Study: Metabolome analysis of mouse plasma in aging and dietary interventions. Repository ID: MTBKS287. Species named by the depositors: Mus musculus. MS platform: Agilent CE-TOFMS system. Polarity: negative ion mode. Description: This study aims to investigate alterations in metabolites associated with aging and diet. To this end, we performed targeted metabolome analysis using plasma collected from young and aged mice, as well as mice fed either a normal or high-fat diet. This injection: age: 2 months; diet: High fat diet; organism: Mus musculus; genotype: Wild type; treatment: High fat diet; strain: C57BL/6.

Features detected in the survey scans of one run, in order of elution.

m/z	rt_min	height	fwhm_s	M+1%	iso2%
119.822	2.72	8.4e3	5	-	-
194.984	2.72	2.2e3	15	-	-
120.568	2.73	3.7e3	4	-	-
122.046	2.73	2.7e3	6	-	-
89.024	2.73	1.5e3	27	-	-
118.603	2.74	1.8e3	8	-	-
61.646	2.74	1.6e3	4	-	-
92.133	2.75	1.0e4	14	-	-
61.094	2.75	3.2e3	11	-	-
60.310	2.77	5.2e3	5	-	-
60.112	2.78	8.5e3	6	-	-
61.117	2.78	2.7e3	11	-	-
61.436	2.78	1.8e3	3	-	-
121.458	2.78	1.7e3	7	-	-
61.696	2.78	1.5e3	6	-	-
122.125	2.78	1.4e3	5	-	-
58.758	2.79	4.1e3	7	-	-
124.036	2.79	3.2e3	16	-	-
86.003	2.79	1.5e3	124	-	-
120.510	2.81	3.9e3	7	-	-
60.166	2.82	6.7e3	6	-	-
92.162	2.82	5.6e3	13	-	-
120.242	2.83	5.8e3	4	-	-
60.536	2.83	3.8e3	6	-	-
123.989	2.83	2.3e3	7	-	-
121.663	2.83	1.6e3	9	-	-
119.898	2.84	7.8e3	5	-	-
120.984	2.84	2.5e3	4	-	-
106.025	2.84	2.1e3	16	-	-
121.483	2.84	1.8e3	6	-	-
283.262	2.84	1.4e3	124	-	-
92.358	2.86	2.8e3	5	-	-
60.763	2.87	3.0e3	5	-	-
92.554	2.87	1.8e3	7	-	-
96.973	2.87	1.6e3	19	-	-
60.121	2.88	8.7e3	7	-	-
123.993	2.88	2.2e3	13	-	-
118.261	2.88	2.0e3	6	-	-
118.337	2.88	1.9e3	7	-	-
92.224	2.89	4.2e3	6	-	-
121.380	2.89	2.0e3	7	-	-
121.855	2.89	1.4e3	3	-	-
59.760	2.91	1.1e4	5	-	-
119.981	2.91	6.4e3	11	-	-
58.802	2.92	4.1e3	11	-	-
120.600	2.92	3.6e3	5	-	-
121.291	2.93	2.1e3	5	-	-
120.173	2.94	7.7e3	18	-	-
60.523	2.94	4.0e3	5	-	-
61.637	2.94	1.6e3	7	-	-
60.600	2.95	3.6e3	7	-	-
61.317	2.95	2.0e3	7	-	-
59.914	2.96	7.9e3	5	-	-
58.972	2.96	4.5e3	5	-	-
58.767	2.96	4.1e3	3	-	-
60.858	2.96	2.8e3	4	-	-
60.401	2.97	4.4e3	5	-	-
120.523	2.97	3.9e3	5	-	-
92.313	2.99	3.2e3	5	-	-
120.830	3.01	2.7e3	5	-	-
58.838	3.02	4.0e3	4	-	-
94.015	3.02	4.0e3	3	-	-
60.527	3.02	3.7e3	5	-	-
124.036	3.02	3.3e3	243	-	-
118.053	3.02	1.8e3	6	-	-
124.040	3.04	3.9e3	9	-	-
58.562	3.05	2.9e3	4	-	-
118.324	3.05	2.0e3	10	-	-
121.726	3.05	1.5e3	5	-	-
59.801	3.06	9.7e3	5	-	-
89.028	3.06	1.4e3	3	-	-
121.240	3.07	2.3e3	4	-	-
60.121	3.08	8.6e3	7	-	-
58.971	3.09	4.2e3	5	-	-
58.918	3.09	4.0e3	8	-	-
61.172	3.09	2.3e3	4	-	-
77.024	3.09	1.9e3	23	-	-
118.844	3.09	1.8e3	3	-	-
61.491	3.09	1.7e3	9	-	-
94.991	3.09	1.5e3	33	-	-
120.242	3.11	5.9e3	9	-	-
121.342	3.11	2.1e3	4	-	-
106.021	3.11	1.7e3	11	-	-
72.992	3.11	1.4e3	9	-	-
92.133	3.12	1.0e4	15	-	-
194.983	3.12	2.1e3	11	-	-
96.969	3.12	1.6e3	4	-	-
121.650	3.13	1.5e3	7	-	-
120.933	3.15	2.4e3	7	-	-
118.154	3.15	1.9e3	6	-	-
682.021	3.15	1.8e3	99	-	-
120.817	3.16	2.7e3	5	-	-
60.944	3.16	2.7e3	5	-	-
60.858	3.17	2.7e3	7	-	-
60.229	3.18	5.8e3	6	-	-
58.651	3.18	3.9e3	7	-	-
61.294	3.18	2.3e3	12	-	-
92.224	3.20	3.9e3	4	-	-
121.291	3.20	2.1e3	5	-	-
120.562	3.21	3.7e3	6	-	-
